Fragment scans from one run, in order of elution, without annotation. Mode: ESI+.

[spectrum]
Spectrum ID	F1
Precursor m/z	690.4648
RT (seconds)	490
372.0658: 9%
373.0537: 20%
374.0437: 5%
602.0764: 11%
628.1391: 7%
654.1490: 23%
655.1443: 14%
670.2462: 8%
671.1552: 4%
672.1300: 100%
673.0991: 37%
674.1406: 7%
687.3322: 4%
688.3293: 15%

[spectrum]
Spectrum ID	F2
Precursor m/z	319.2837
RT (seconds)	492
201.0539: 5%
203.0197: 6%
204.9891: 10%
215.0705: 5%
217.0493: 11%
230.9956: 44%
249.0796: 15%
257.1092: 13%
265.1037: 9%
267.0438: 30%
283.1038: 93%
284.1189: 10%
301.0945: 100%
302.1124: 14%

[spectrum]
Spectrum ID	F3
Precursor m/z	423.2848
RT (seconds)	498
223.1579: 19%
265.0970: 23%
267.2290: 28%
291.1025: 31%
335.1588: 38%
351.1577: 38%
353.0636: 25%
375.1691: 22%
385.2105: 29%
395.2403: 23%
403.2567: 100%
404.2036: 47%
405.2535: 94%
406.2709: 53%

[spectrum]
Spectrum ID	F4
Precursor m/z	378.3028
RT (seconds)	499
185.0524: 5%
187.1027: 6%
211.0399: 10%
229.0687: 8%
247.1827: 3%
257.1152: 15%
314.2829: 3%
316.2277: 7%
317.2948: 3%
342.2158: 36%
343.1887: 7%
359.1688: 6%
360.2016: 100%
361.2503: 32%

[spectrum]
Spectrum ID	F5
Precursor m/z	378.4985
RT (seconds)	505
133.1006: 4%
201.1347: 7%
211.1260: 6%
213.1530: 4%
229.1226: 16%
231.1713: 10%
239.1298: 8%
257.1644: 6%
332.2283: 44%
333.2957: 9%
342.2678: 20%
343.2551: 6%
360.2123: 100%
361.2354: 26%

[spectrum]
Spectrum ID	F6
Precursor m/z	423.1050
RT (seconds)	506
249.1241: 13%
265.1096: 40%
266.1050: 20%
267.1384: 71%
268.1160: 16%
269.1238: 17%
351.1617: 16%
385.2240: 14%
387.2532: 14%
393.2525: 18%
403.2138: 100%
404.2188: 35%
405.2580: 72%
406.2561: 14%

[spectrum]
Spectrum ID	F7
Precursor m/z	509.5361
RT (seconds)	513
202.9694: 35%
329.2330: 40%
347.2477: 62%
422.1593: 37%
423.1265: 34%
426.0584: 38%
428.0952: 59%
455.2231: 36%
464.1505: 48%
473.1979: 38%
490.1795: 86%
491.2259: 83%
492.2025: 87%
493.1449: 100%

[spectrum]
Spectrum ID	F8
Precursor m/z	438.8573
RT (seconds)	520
165.0683: 23%
207.1371: 15%
265.1276: 22%
267.1799: 29%
279.1638: 13%
281.0997: 12%
283.1354: 100%
284.1639: 35%
285.1663: 47%
303.0455: 21%
403.1750: 25%
419.2150: 37%
421.2241: 87%
422.2263: 22%

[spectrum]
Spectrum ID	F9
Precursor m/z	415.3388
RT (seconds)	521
117.1101: 6%
119.1272: 100%
120.0925: 5%
127.0537: 8%
133.1008: 21%
216.9619: 4%
247.0423: 11%
257.1474: 4%
258.9528: 6%
277.0681: 14%
279.0829: 7%
295.0679: 10%
296.0723: 7%
397.1807: 27%

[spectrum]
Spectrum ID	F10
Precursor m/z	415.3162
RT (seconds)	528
119.0731: 100%
133.0374: 10%
144.9895: 12%
247.0256: 9%
279.0455: 12%
295.0621: 30%
339.2614: 10%
370.2422: 12%
378.3272: 10%
379.2761: 16%
395.2971: 12%
396.1833: 23%
397.1982: 41%
398.2810: 11%

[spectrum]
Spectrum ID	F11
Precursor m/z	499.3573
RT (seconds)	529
267.1728: 19%
309.1526: 100%
310.1859: 25%
327.1891: 69%
342.3297: 17%
344.1637: 32%
345.1454: 27%
421.2148: 34%
439.2377: 23%
463.2010: 19%
479.2068: 30%
480.2094: 21%
481.2253: 43%
482.2852: 29%

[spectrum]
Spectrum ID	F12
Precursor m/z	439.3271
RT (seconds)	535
173.1008: 11%
227.0641: 10%
265.1192: 17%
267.1639: 12%
283.1211: 28%
284.1420: 14%
285.1199: 34%
286.1277: 11%
293.1653: 12%
385.1976: 10%
403.2255: 80%
404.2148: 16%
421.2442: 100%
422.2979: 20%

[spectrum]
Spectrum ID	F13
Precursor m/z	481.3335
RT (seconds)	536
238.1932: 17%
247.1746: 7%
249.1064: 7%
267.1420: 99%
268.1654: 24%
325.1162: 6%
326.1326: 31%
327.1649: 100%
328.1847: 19%
403.2689: 21%
404.2339: 6%
421.2340: 64%
422.2684: 23%
463.2673: 19%

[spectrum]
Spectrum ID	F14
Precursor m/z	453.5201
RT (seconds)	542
175.1401: 8%
187.0988: 75%
188.0799: 26%
197.0745: 12%
212.0835: 32%
213.0438: 14%
225.0465: 11%
226.0954: 14%
227.0928: 20%
297.2086: 12%
355.2095: 100%
356.2161: 22%
392.1891: 20%
435.1973: 13%

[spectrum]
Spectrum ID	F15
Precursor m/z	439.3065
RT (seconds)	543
161.1048: 10%
263.0804: 6%
265.0648: 10%
267.1405: 16%
283.1388: 16%
284.1472: 11%
285.1640: 100%
286.1474: 14%
393.2844: 10%
403.2436: 19%
419.2357: 23%
420.1952: 8%
421.2038: 63%
422.2597: 18%

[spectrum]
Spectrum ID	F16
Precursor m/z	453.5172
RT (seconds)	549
159.1486: 2%
175.1379: 100%
176.1421: 19%
187.1260: 7%
188.0658: 3%
212.0901: 2%
279.2180: 7%
311.2394: 41%
312.2476: 9%
355.1913: 10%
391.2575: 2%
433.2761: 2%
434.2655: 5%
435.2812: 5%

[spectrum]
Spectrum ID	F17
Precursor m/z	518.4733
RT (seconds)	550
184.0257: 85%
393.2326: 2%
456.0490: 3%
466.9280: 3%
477.1724: 2%
482.2936: 2%
498.4375: 5%
499.2167: 7%
499.4088: 3%
500.2802: 100%
501.2663: 23%
502.2429: 6%
503.2440: 3%

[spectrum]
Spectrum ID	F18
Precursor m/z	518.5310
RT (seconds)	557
184.0796: 21%
253.8681: 2%
271.0843: 2%
376.1785: 2%
441.1790: 7%
479.0026: 2%
499.2574: 2%
500.2774: 100%
500.7358: 2%
501.2737: 24%
502.3770: 5%

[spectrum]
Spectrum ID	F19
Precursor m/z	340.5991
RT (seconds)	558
155.1158: 100%
156.0745: 17%
186.1635: 66%
187.1961: 8%
200.1423: 37%
201.2102: 18%
265.1361: 14%
279.9592: 7%
297.2320: 10%
303.1371: 15%
312.2101: 7%
321.0949: 12%
322.2975: 10%
323.2369: 6%

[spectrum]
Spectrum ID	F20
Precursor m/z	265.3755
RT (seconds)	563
109.1031: 21%
121.0950: 31%
125.0187: 24%
135.0855: 57%
139.1101: 20%
149.1287: 25%
153.0702: 26%
159.1144: 22%
163.1149: 23%
167.0195: 69%
177.0540: 39%
191.0884: 26%
194.0958: 100%
195.0826: 59%

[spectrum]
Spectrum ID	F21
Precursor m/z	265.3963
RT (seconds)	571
107.1323: 31%
121.0894: 66%
131.0202: 28%
135.0806: 28%
139.0896: 27%
149.1056: 24%
153.0244: 32%
167.0179: 85%
176.9293: 47%
177.1776: 23%
194.0372: 100%
195.1408: 42%
233.0358: 23%
247.1471: 48%

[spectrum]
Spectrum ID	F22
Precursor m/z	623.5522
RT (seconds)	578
351.0742: 7%
369.1542: 48%
423.2001: 100%
424.2110: 12%
441.1732: 16%
477.2357: 36%
478.1853: 15%
495.2310: 49%
496.1506: 9%
551.1876: 61%
552.2108: 17%
569.1770: 63%
570.1304: 19%
571.0996: 8%

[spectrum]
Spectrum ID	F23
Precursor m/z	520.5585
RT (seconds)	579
184.0592: 100%
185.0098: 9%
425.3037: 2%
467.3031: 2%
486.2407: 2%
501.2734: 2%
502.3072: 86%
503.3083: 24%
504.3090: 4%

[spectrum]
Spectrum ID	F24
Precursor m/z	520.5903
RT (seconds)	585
184.0668: 25%
502.3070: 100%
503.2977: 28%
504.2837: 5%

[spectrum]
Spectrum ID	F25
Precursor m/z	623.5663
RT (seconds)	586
202.9800: 38%
351.1437: 12%
369.0825: 31%
423.1796: 100%
425.3093: 17%
456.3354: 15%
477.2350: 28%
495.1758: 26%
551.1528: 54%
569.1537: 62%
592.2140: 17%
592.5637: 13%
604.1633: 18%
607.4349: 25%

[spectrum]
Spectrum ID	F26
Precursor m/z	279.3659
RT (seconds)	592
109.1191: 19%
121.1104: 31%
135.1266: 21%
145.0604: 23%
149.0948: 35%
163.1034: 24%
169.1511: 15%
173.1218: 18%
177.0729: 13%
181.0578: 25%
191.0160: 20%
207.1371: 13%
208.0911: 100%
209.0852: 24%

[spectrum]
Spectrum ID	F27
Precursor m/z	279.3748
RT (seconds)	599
107.1023: 12%
121.0800: 27%
135.1013: 25%
137.0396: 13%
149.0916: 18%
159.0623: 11%
173.0814: 11%
177.0668: 26%
179.0966: 11%
181.0652: 15%
191.0636: 32%
207.0629: 97%
208.0825: 100%
209.1644: 13%

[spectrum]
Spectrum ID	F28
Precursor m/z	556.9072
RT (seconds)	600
171.1429: 11%
279.1760: 100%
280.2032: 12%
425.2485: 12%
495.2310: 9%
526.4165: 12%
537.2721: 22%
538.1981: 16%
538.4042: 12%
539.1564: 16%
539.3917: 16%
540.2531: 29%
541.2153: 14%
555.2319: 59%

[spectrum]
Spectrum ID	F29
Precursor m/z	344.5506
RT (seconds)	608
102.0971: 64%
120.0949: 85%
134.0532: 14%
163.1721: 19%
185.1177: 55%
186.1350: 60%
187.1975: 100%
202.2574: 20%
203.1954: 22%
240.1502: 42%
269.8659: 27%
300.0464: 23%
300.2430: 19%
325.2259: 47%

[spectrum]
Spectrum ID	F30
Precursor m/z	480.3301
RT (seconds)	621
267.1111: 9%
325.0853: 16%
326.2013: 9%
339.2953: 100%
340.2300: 29%
419.1990: 15%
420.2149: 9%
434.2815: 12%
437.2821: 19%
460.2800: 11%
461.2303: 88%
462.2352: 66%
463.2131: 49%
464.2812: 15%

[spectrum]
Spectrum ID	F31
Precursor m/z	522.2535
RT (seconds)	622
170.9976: 6%
184.0262: 67%
243.0336: 10%
433.2895: 18%
461.2856: 8%
462.2325: 8%
476.2244: 7%
478.4013: 9%
487.2598: 7%
502.2498: 24%
503.2938: 21%
504.3172: 100%
505.2945: 54%
506.2620: 9%

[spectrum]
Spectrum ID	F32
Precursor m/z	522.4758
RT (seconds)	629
184.0296: 24%
504.3175: 100%
505.3638: 23%
506.3846: 5%

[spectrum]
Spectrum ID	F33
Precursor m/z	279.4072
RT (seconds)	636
121.1221: 8%
131.0922: 9%
139.0698: 11%
149.0758: 8%
159.0665: 9%
167.0599: 10%
169.0721: 8%
173.0995: 8%
177.1171: 15%
181.0636: 43%
191.0457: 8%
207.1114: 11%
208.0709: 100%
209.0779: 35%

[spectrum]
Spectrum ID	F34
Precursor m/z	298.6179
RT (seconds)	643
198.2088: 18%
205.1433: 6%
255.1469: 100%
261.1157: 60%
279.0526: 34%
280.0257: 98%
281.1775: 27%
282.1464: 10%

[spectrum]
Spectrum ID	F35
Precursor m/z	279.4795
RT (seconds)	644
137.0640: 11%
139.0729: 15%
145.0953: 9%
147.1367: 9%
149.0414: 15%
159.1400: 11%
163.0558: 10%
167.0413: 13%
177.0512: 22%
181.0349: 35%
191.1287: 15%
208.0482: 100%
209.1051: 37%
261.1794: 11%

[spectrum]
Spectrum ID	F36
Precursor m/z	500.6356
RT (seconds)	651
236.1739: 12%
237.0837: 2%
481.2831: 3%
482.3398: 100%
483.3480: 37%
484.3579: 6%
485.3463: 3%

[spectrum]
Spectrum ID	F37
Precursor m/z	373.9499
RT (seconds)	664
144.0320: 5%
157.0723: 3%
159.0988: 4%
170.0690: 9%
175.1223: 12%
177.1908: 7%
184.1011: 5%
200.0251: 9%
205.1721: 6%
249.1276: 3%
346.1951: 44%
354.2389: 3%
356.1854: 100%
357.2235: 5%

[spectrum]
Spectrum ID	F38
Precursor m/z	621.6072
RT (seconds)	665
307.1254: 26%
406.0469: 5%
459.3974: 4%
499.3638: 16%
500.3596: 100%
501.2864: 17%
516.2310: 6%
540.2716: 17%
585.3196: 55%
586.3561: 25%
602.3967: 12%
603.3185: 14%
604.2666: 4%
605.1491: 8%

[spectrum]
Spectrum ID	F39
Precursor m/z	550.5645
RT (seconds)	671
236.0750: 100%
237.0353: 12%
238.0772: 10%
239.0753: 3%
272.1224: 5%
294.1053: 11%
448.3686: 4%
504.3622: 6%
532.3134: 5%
533.2781: 9%

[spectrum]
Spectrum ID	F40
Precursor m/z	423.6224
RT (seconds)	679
155.0965: 9%
211.1247: 41%
212.1131: 9%
225.1113: 11%
251.0930: 10%
267.0920: 17%
268.1519: 100%
269.1766: 87%
270.1549: 11%
365.1759: 27%
377.2690: 12%
387.1885: 8%
405.2743: 25%
407.2364: 33%

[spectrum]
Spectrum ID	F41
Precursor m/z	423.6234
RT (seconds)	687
211.1424: 43%
253.1765: 22%
267.2316: 18%
268.1463: 100%
269.1489: 57%
281.1220: 18%
323.2409: 38%
377.3243: 58%
378.2471: 21%
379.2615: 26%
404.2782: 27%
405.2658: 83%
406.2223: 29%
407.2661: 89%

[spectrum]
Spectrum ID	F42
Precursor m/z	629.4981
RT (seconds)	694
255.1588: 4%
271.1956: 3%
313.1492: 10%
593.4274: 5%
610.3983: 8%
611.4130: 100%
612.4047: 45%
613.3467: 4%

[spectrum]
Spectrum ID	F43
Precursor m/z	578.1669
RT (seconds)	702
264.1313: 3%
405.2341: 3%
476.8207: 2%
485.7598: 4%
532.3319: 100%
533.3395: 36%
534.2722: 7%
548.9727: 2%
550.4288: 8%
551.3669: 26%
552.3319: 11%
560.3444: 4%
561.2963: 3%
576.3027: 7%

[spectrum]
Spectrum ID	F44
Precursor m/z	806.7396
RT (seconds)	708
266.1191: 16%
267.0715: 2%
284.1059: 3%
384.1585: 100%
385.1697: 21%
386.1401: 4%
402.1622: 6%
545.2009: 45%
546.2068: 10%
563.2587: 2%
645.2533: 97%
646.2376: 35%
647.2310: 5%

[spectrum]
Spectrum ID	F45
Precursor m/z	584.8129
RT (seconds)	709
256.2525: 60%
511.2340: 62%
512.2125: 70%
516.2123: 37%
517.2132: 32%
517.7267: 48%
525.1709: 39%
526.1857: 67%
535.1965: 36%
574.2007: 57%
574.6978: 95%
575.2312: 32%
575.6866: 100%
576.1879: 67%

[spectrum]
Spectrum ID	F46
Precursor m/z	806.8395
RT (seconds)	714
266.0278: 6%
267.0204: 2%
284.0537: 4%
384.1698: 70%
385.1462: 17%
386.1534: 3%
402.1194: 3%
545.2061: 26%
546.1973: 10%
547.1929: 3%
563.1965: 3%
645.2671: 100%
646.2263: 27%
647.1753: 5%

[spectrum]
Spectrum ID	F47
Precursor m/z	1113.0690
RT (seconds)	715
617.3188: 16%
664.3467: 11%
682.3594: 28%
683.3248: 8%
700.3643: 65%
701.3914: 18%
708.4216: 8%
793.3587: 9%
811.4033: 14%
829.4208: 77%
830.3853: 18%
1077.6514: 8%
1094.6685: 100%
1095.6188: 48%

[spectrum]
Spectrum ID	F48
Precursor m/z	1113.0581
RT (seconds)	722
518.3309: 8%
532.3037: 16%
631.3915: 12%
664.3821: 9%
682.3677: 27%
700.3804: 69%
701.3752: 11%
811.3773: 18%
827.5207: 9%
829.3965: 83%
830.4709: 12%
1076.6396: 8%
1094.6416: 100%
1095.6487: 43%

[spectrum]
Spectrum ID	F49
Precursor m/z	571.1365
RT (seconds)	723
256.1285: 81%
284.2330: 100%
285.2430: 24%
443.2899: 16%
472.3031: 14%
551.2668: 44%
552.4010: 68%
553.3806: 71%
554.2640: 25%
560.2365: 16%
560.7067: 19%
561.2549: 27%
561.7391: 78%
562.2719: 26%

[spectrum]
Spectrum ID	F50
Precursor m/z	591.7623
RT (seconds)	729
256.2100: 44%
511.2403: 60%
512.2295: 91%
517.2032: 70%
517.7142: 51%
526.1741: 83%
526.6796: 56%
535.1707: 100%
581.1972: 43%
581.6737: 79%
582.1954: 49%
582.6974: 97%
583.1843: 61%
583.6740: 45%

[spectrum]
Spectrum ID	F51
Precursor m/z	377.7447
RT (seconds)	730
157.0849: 64%
159.1052: 90%
171.0915: 100%
183.0298: 21%
185.0795: 21%
197.0992: 35%
199.0655: 13%
211.1554: 18%
251.1535: 52%
252.1131: 13%
253.1068: 45%
293.2011: 79%
294.1827: 15%
307.1957: 17%

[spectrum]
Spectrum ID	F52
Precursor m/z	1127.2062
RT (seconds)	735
532.3354: 10%
631.3896: 14%
678.3744: 10%
696.4001: 35%
697.4183: 7%
714.3609: 87%
715.3621: 22%
807.4208: 7%
825.4099: 17%
843.4484: 89%
844.4441: 24%
1090.6241: 10%
1108.6589: 100%
1109.6145: 51%

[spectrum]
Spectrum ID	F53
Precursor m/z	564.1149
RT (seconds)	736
256.2057: 100%
258.2484: 7%
284.2077: 93%
285.2221: 24%
405.0596: 8%
413.1751: 14%
496.2243: 10%
500.3795: 10%
518.2971: 17%
532.3070: 14%
540.7834: 9%
549.7638: 12%
554.7434: 67%
555.2553: 37%

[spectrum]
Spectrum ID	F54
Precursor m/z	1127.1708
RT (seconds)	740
631.3954: 21%
678.3646: 9%
696.3751: 33%
714.3741: 73%
715.3685: 16%
722.4405: 8%
825.4026: 21%
826.4207: 9%
843.4396: 80%
844.4367: 20%
1090.6506: 11%
1091.6311: 9%
1108.6499: 100%
1109.6257: 56%

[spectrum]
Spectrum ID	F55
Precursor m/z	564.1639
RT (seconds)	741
256.2071: 85%
257.2672: 36%
284.2214: 100%
285.1754: 20%
412.9208: 14%
413.1991: 27%
414.1967: 16%
518.3451: 17%
519.2797: 8%
541.8981: 12%
546.2632: 14%
554.7924: 79%
555.2390: 27%
555.7591: 17%

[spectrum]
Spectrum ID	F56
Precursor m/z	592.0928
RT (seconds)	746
256.1497: 86%
480.2039: 50%
517.1669: 65%
518.2059: 54%
519.2073: 100%
524.1694: 55%
525.1816: 52%
526.1814: 59%
533.1990: 62%
534.1721: 47%
581.7162: 59%
582.7123: 84%
583.2069: 50%
583.6978: 68%

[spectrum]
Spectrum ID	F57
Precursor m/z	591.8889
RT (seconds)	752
256.1461: 91%
511.1931: 43%
512.1364: 45%
524.7007: 44%
526.1907: 92%
526.7236: 36%
533.2103: 70%
533.6755: 100%
535.1578: 75%
536.2397: 43%
572.4384: 37%
583.2360: 47%
583.7123: 37%
590.3745: 59%

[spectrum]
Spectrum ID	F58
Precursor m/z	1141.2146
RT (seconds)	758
609.3495: 13%
645.3536: 23%
692.4253: 13%
710.3841: 37%
711.3874: 9%
728.4373: 89%
729.3818: 23%
821.4105: 10%
822.4034: 8%
839.4051: 11%
857.4423: 100%
858.4575: 29%
1122.6824: 99%
1123.6582: 60%

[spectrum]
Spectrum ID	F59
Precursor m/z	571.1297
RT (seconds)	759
256.1942: 85%
257.2150: 16%
284.2169: 100%
285.2166: 7%
413.2462: 20%
419.2630: 7%
496.2220: 16%
528.2341: 8%
532.3635: 13%
533.2915: 6%
552.8877: 8%
556.8544: 6%
561.7419: 85%
562.3010: 32%

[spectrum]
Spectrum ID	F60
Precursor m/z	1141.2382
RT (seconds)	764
609.3884: 10%
645.3896: 24%
710.4022: 25%
722.4287: 9%
728.4064: 85%
729.4227: 20%
821.4708: 10%
839.4210: 17%
840.4532: 10%
857.4529: 90%
858.4810: 23%
1105.7070: 10%
1122.6890: 100%
1123.6262: 38%

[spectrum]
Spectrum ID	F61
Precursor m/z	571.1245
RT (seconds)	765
256.2109: 100%
257.1223: 16%
284.1969: 86%
285.2188: 19%
412.9339: 8%
413.2202: 31%
505.2171: 9%
527.2927: 9%
528.2661: 8%
532.2938: 23%
553.2419: 8%
557.2462: 10%
561.7843: 82%
562.2551: 33%

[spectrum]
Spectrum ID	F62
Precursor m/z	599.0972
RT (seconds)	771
256.1803: 73%
518.1648: 43%
519.2051: 76%
519.7096: 50%
520.2583: 39%
524.1730: 70%
533.1845: 76%
533.6786: 47%
534.1956: 94%
542.2079: 100%
542.6733: 48%
589.7244: 85%
590.2291: 71%
590.7065: 37%

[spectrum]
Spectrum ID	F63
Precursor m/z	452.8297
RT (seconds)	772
312.3627: 100%
313.3852: 26%
314.3762: 2%

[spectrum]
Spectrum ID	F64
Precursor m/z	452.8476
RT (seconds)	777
172.1667: 8%
184.1084: 3%
295.1394: 4%
309.0625: 7%
309.1993: 3%
310.3515: 15%
312.3671: 100%
313.3882: 18%
325.1345: 10%
411.1915: 7%
413.2786: 3%
431.6930: 3%
433.5090: 3%
436.2430: 3%

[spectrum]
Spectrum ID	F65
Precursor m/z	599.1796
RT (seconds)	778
256.1118: 36%
475.6626: 33%
518.6907: 54%
519.2627: 54%
519.7316: 43%
524.1551: 54%
527.1986: 36%
533.2042: 80%
534.2214: 46%
542.2040: 34%
589.2332: 32%
589.7263: 100%
590.2170: 46%
590.7185: 40%

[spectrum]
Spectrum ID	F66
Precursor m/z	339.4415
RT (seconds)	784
163.1414: 5%
177.1133: 6%
181.1343: 4%
185.0579: 5%
199.1151: 5%
213.1763: 4%
227.1880: 9%
241.2043: 10%
255.1711: 7%
269.1772: 6%
303.3096: 26%
304.2498: 7%
321.2928: 100%
322.2411: 10%

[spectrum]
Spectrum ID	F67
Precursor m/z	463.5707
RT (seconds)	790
253.1700: 5%
347.0743: 5%
355.1838: 100%
356.1757: 9%
365.1502: 4%
377.1122: 7%
379.1507: 6%
418.4085: 4%
419.2583: 12%
433.1622: 5%
445.2668: 41%
446.3330: 11%
447.2539: 30%
449.2552: 6%

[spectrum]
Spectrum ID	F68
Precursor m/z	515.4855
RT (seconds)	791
328.1739: 4%
347.1453: 6%
395.3221: 100%
396.2328: 19%
396.3897: 6%
411.3349: 4%
427.3118: 3%
435.2878: 37%
436.3060: 6%
468.2709: 5%
479.3176: 8%
488.2675: 8%
496.3623: 13%
497.2047: 4%

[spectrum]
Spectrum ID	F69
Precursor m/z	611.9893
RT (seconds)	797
255.1177: 55%
282.1961: 68%
313.1388: 100%
447.1477: 64%
532.2100: 73%
532.6508: 80%
537.1743: 64%
538.6938: 54%
546.2240: 58%
578.2200: 65%
593.1547: 65%
594.2725: 82%
602.6853: 62%
603.6977: 66%

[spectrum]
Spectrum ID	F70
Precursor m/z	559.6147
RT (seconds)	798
239.0695: 3%
395.2716: 3%
439.3473: 100%
440.3203: 24%
441.3099: 4%
455.3160: 5%
471.2333: 2%
479.3061: 24%
480.2809: 7%

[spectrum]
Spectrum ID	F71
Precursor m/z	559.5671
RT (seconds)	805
405.0207: 14%
439.3383: 100%
440.3730: 23%
471.2293: 12%
479.3366: 50%
514.2565: 18%
517.0255: 16%
523.3063: 30%
524.4504: 12%
540.1474: 23%
540.3707: 12%
541.2859: 42%
542.2365: 12%
556.2554: 16%

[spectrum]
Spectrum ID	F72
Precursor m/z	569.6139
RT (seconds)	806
256.1606: 32%
284.1746: 38%
287.0880: 100%
371.2092: 34%
383.2582: 21%
491.2002: 50%
531.3931: 24%
532.3129: 31%
535.3335: 22%
549.4309: 54%
550.3884: 50%
551.3119: 91%
552.4204: 64%
553.2638: 24%

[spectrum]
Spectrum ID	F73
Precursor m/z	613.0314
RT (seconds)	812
255.0450: 33%
284.2216: 77%
313.1536: 64%
533.2228: 100%
534.1746: 32%
538.1504: 53%
539.2331: 37%
547.2568: 84%
547.7244: 34%
548.1783: 53%
556.2318: 47%
557.2258: 42%
603.6888: 83%
604.2332: 72%

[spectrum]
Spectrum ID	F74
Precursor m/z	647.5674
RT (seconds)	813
239.0206: 3%
291.0798: 2%
347.1987: 2%
385.1436: 4%
441.2840: 17%
442.2961: 3%
483.3463: 2%
527.3735: 100%
528.3344: 24%
529.4397: 6%
567.3842: 10%
568.3337: 3%
591.2595: 5%
629.3575: 6%

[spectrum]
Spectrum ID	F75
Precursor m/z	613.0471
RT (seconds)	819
313.1645: 11%
327.1971: 2%
333.1405: 6%
357.2743: 5%
371.1796: 10%
507.4298: 2%
547.2026: 3%
551.3885: 2%
595.3849: 100%
596.3345: 23%
597.3522: 4%
603.7441: 4%
604.3173: 3%

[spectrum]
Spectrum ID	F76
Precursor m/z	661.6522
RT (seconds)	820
325.1467: 47%
346.1481: 55%
375.2873: 79%
410.9071: 70%
472.2717: 61%
489.2982: 81%
495.1287: 62%
551.2177: 72%
551.3872: 53%
597.2770: 61%
625.3085: 100%
646.3032: 66%
651.1470: 55%
651.9288: 71%

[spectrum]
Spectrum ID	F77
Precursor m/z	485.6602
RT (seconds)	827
255.1273: 100%
256.1907: 69%
261.2008: 35%
305.0726: 30%
407.7719: 48%
413.1693: 34%
428.3344: 35%
439.1736: 44%
441.3032: 29%
465.2719: 38%
466.3889: 64%
467.4675: 79%
468.4152: 40%
468.7183: 32%

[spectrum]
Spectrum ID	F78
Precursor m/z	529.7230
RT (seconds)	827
202.0533: 33%
207.0041: 29%
219.1468: 33%
347.1781: 37%
395.1468: 32%
417.0241: 40%
432.0574: 65%
478.2719: 28%
485.3852: 92%
496.3982: 54%
510.2740: 72%
511.3160: 100%
512.3396: 36%
517.8030: 31%

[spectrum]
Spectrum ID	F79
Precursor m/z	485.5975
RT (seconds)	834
229.1353: 26%
255.1403: 43%
256.0849: 42%
283.1917: 26%
295.1704: 38%
305.0622: 42%
359.0825: 28%
397.2869: 27%
439.3710: 52%
441.3342: 89%
449.2591: 33%
455.4738: 28%
466.3854: 100%
467.2722: 50%

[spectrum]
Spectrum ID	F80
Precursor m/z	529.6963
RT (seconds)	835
359.2203: 29%
411.2942: 35%
425.4131: 33%
469.2782: 73%
471.2634: 45%
483.2547: 82%
484.2288: 40%
485.1363: 40%
487.1160: 31%
510.3693: 47%
511.2134: 41%
512.0747: 33%
512.3625: 100%
521.8664: 27%

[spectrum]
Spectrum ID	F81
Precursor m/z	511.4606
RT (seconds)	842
255.0803: 100%
256.0339: 31%
283.0978: 33%
327.1463: 42%
347.2093: 28%
445.1612: 26%
451.3299: 26%
461.1656: 59%
463.2468: 46%
464.3521: 23%
467.4862: 39%
477.2891: 44%
493.3503: 22%
494.2613: 39%

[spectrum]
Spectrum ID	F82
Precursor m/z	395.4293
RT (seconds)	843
189.1594: 15%
241.1758: 16%
251.1366: 21%
268.0654: 30%
269.1687: 61%
283.1936: 18%
293.1828: 44%
307.1627: 18%
311.2114: 77%
324.2140: 15%
325.2479: 32%
337.1302: 17%
377.2726: 100%
378.3520: 16%

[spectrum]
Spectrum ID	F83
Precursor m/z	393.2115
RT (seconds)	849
113.0745: 15%
148.9972: 100%
149.9999: 11%
166.9940: 21%
168.0454: 4%
213.0572: 2%
260.0233: 10%
260.2946: 8%
260.7265: 17%
261.0334: 6%
278.1516: 3%
279.0264: 48%
280.0645: 10%
281.1559: 25%

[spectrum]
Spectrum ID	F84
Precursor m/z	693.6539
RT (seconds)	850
211.0433: 9%
227.0671: 12%
249.0523: 9%
309.2771: 10%
310.3105: 6%
311.2613: 4%
437.1875: 30%
438.2445: 7%
505.3015: 100%
506.3289: 28%
507.3757: 4%
585.4984: 3%
634.2790: 3%
659.4707: 6%

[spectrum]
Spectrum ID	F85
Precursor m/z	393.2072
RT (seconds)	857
148.9991: 100%
177.1679: 59%
178.1921: 20%
227.1451: 22%
249.1452: 23%
263.1094: 25%
267.1591: 39%
268.1990: 44%
279.0503: 51%
289.1441: 90%
290.1678: 28%
307.1440: 55%
321.1159: 33%
376.2501: 61%

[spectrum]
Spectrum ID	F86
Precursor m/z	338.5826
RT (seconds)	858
111.1394: 5%
121.1477: 5%
135.1563: 12%
149.1025: 14%
163.1630: 11%
177.1334: 9%
191.1793: 9%
212.2068: 5%
233.2316: 5%
254.2354: 5%
303.3100: 88%
304.2782: 24%
321.2938: 100%
322.2846: 20%

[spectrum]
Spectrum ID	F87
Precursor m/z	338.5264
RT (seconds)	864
109.1293: 11%
121.1192: 6%
125.1057: 6%
135.1119: 11%
149.0754: 14%
163.0932: 12%
184.1266: 6%
191.1889: 6%
233.2580: 5%
254.3151: 6%
303.2682: 100%
304.2524: 13%
321.3062: 91%
322.2688: 23%

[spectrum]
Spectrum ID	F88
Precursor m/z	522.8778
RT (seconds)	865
255.1128: 8%
270.3028: 71%
271.2681: 5%
298.3372: 100%
299.3507: 21%
333.0844: 5%
395.0843: 5%
478.3779: 3%
479.2640: 3%
482.4594: 3%
489.2407: 4%
503.2596: 4%
504.2370: 4%
505.4277: 5%

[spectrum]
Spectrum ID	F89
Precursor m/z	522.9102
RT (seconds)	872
239.1354: 6%
255.1732: 20%
270.3134: 100%
271.2017: 7%
297.1601: 37%
299.3376: 27%
407.3129: 17%
419.2079: 7%
423.3262: 6%
463.3463: 13%
465.3224: 78%
475.2129: 7%
477.3229: 7%
505.3474: 8%

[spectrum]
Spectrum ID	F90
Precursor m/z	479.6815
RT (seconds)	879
197.0786: 100%
198.0103: 13%
228.0216: 3%
239.0849: 4%
267.2700: 3%
346.3097: 3%
439.1692: 3%
445.4935: 4%
446.2596: 3%
460.2662: 10%
461.2158: 11%
461.8070: 3%
462.3316: 6%
476.0219: 3%

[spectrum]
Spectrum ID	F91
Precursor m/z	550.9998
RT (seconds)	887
177.0339: 4%
283.0544: 5%
298.3348: 48%
299.3513: 12%
341.0154: 5%
341.3285: 5%
393.1917: 4%
447.3373: 3%
461.3991: 4%
492.3241: 2%
517.3909: 3%
533.3177: 8%
534.2610: 4%
535.3688: 100%

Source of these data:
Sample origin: Fungi
Acquired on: amaZon X
Preparation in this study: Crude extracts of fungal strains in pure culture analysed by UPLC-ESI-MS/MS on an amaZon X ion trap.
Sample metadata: material: crude extract of pure fungal culture; setting: root endosphere isolate; method: UPLC-ESI-MS/MS, amaZon X
Data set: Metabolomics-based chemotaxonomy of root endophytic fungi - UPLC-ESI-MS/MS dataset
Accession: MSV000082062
